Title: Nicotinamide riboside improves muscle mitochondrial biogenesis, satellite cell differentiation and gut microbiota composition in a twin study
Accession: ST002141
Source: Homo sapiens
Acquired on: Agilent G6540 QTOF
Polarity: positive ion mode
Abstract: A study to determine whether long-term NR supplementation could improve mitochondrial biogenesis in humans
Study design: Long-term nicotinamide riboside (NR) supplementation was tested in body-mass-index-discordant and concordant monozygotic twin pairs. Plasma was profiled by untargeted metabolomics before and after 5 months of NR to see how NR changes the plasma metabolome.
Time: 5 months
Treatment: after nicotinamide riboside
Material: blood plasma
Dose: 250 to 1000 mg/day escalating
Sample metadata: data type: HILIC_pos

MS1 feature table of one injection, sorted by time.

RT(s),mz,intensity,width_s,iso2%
332,382.132,5.7e2,4,-
332,429.054,4.1e2,4,-
332,392.289,3.8e2,8,-
333,202.068,7.5e2,5,-
333,189.083,3.9e2,3,-
334,452.394,1.3e3,51,-
334,226.160,7.0e2,21,-
334,139.051,3.9e2,4,-
334,237.234,4.8e2,17,-
334,644.497,4.3e2,7,-
335,501.199,2.1e3,10,-
335,441.997,2.1e3,3,-
335,316.982,1.4e3,4,-
335,572.235,5.3e2,7,-
335,670.273,5.1e2,5,-
335,181.132,4.2e2,10,-
335,501.065,2.2e3,2,-
335,670.043,1.8e3,3,-
335,525.045,1.6e3,2,-
335,692.025,1.0e3,2,-
335,239.150,8.7e2,7,-
335,128.018,8.6e2,2,-
335,588.994,8.2e2,3,-
335,714.008,7.1e2,2,-
335,212.174,6.5e2,7,-
335,273.019,5.3e2,2,-
336,545.030,2.4e3,3,-
336,148.004,2.2e3,4,-
336,567.012,1.3e3,3,-
336,105.074,7.2e2,3,-
337,295.002,1.9e3,4,-
337,463.979,9.2e2,4,-
337,212.146,9.1e2,31,-
337,203.103,5.2e2,4,-
337,272.233,4.9e2,9,-
337,187.059,4.7e2,7,-
337,312.363,4.4e2,5,-
337,469.392,4.3e2,42,-
339,145.075,4.4e2,10,-
339,199.129,1.6e3,6,-
339,230.097,1.0e3,2,-
339,256.176,6.4e2,9,-
340,140.068,1.1e3,5,-
340,157.133,4.5e2,10,-
340,80.947,4.3e2,7,-
340,148.096,4.3e2,9,-
340,413.267,2.1e3,3,-
340,158.964,1.7e3,4,-
340,90.977,1.6e3,2,-
340,294.939,1.4e3,3,-
340,362.927,1.4e3,2,-
340,144.063,1.2e3,3,-
340,250.179,1.2e3,4,-
340,173.080,1.2e3,4,-
340,360.323,1.0e3,2,-
340,216.923,7.7e2,2,-
340,339.038,5.2e2,11,-
341,157.170,1.5e3,32,-
341,217.154,1.4e3,3,-
341,251.186,7.6e2,7,-
341,383.395,5.7e2,12,-
341,339.042,4.6e2,5,-
342,277.090,1.9e3,2,-
342,317.055,6.0e2,10,-
342,361.020,5.6e2,14,-
342,133.982,5.3e2,4,-
342,565.565,4.8e2,9,-
342,584.473,9.8e2,6,-
342,203.102,8.7e2,2,-
342,195.185,7.1e2,4,-
342,322.287,6.7e2,4,-
342,210.160,6.1e2,4,-
342,311.313,5.1e2,6,-
342,384.349,5.1e2,9,-
342,312.324,4.4e2,13,-
342,425.366,4.3e2,16,-
342,381.340,4.1e2,12,-
343,151.096,2.2e3,71,-
343,231.144,1.8e3,2,-
343,56.049,1.5e3,5,-
343,223.154,7.1e2,9,-
343,155.082,5.2e2,20,-
343,436.339,4.6e2,8,-
343,160.096,4.3e2,4,-
343,784.531,8.8e2,5,-
343,111.091,6.6e2,3,-
343,114.056,6.6e2,6,-
344,497.421,7.6e2,4,-
344,227.174,7.0e2,13,-
344,272.232,6.0e2,7,-
344,208.132,5.5e2,16,-
344,147.022,5.1e2,5,-
345,242.222,6.7e2,7,-
345,336.315,6.5e2,7,-
345,289.292,3.9e2,9,-
345,90.976,4.5e2,5,-
345,785.533,4.0e2,4,-
346,212.144,5.6e2,5,-
346,209.138,5.3e2,3,-
346,428.383,4.2e2,9,-
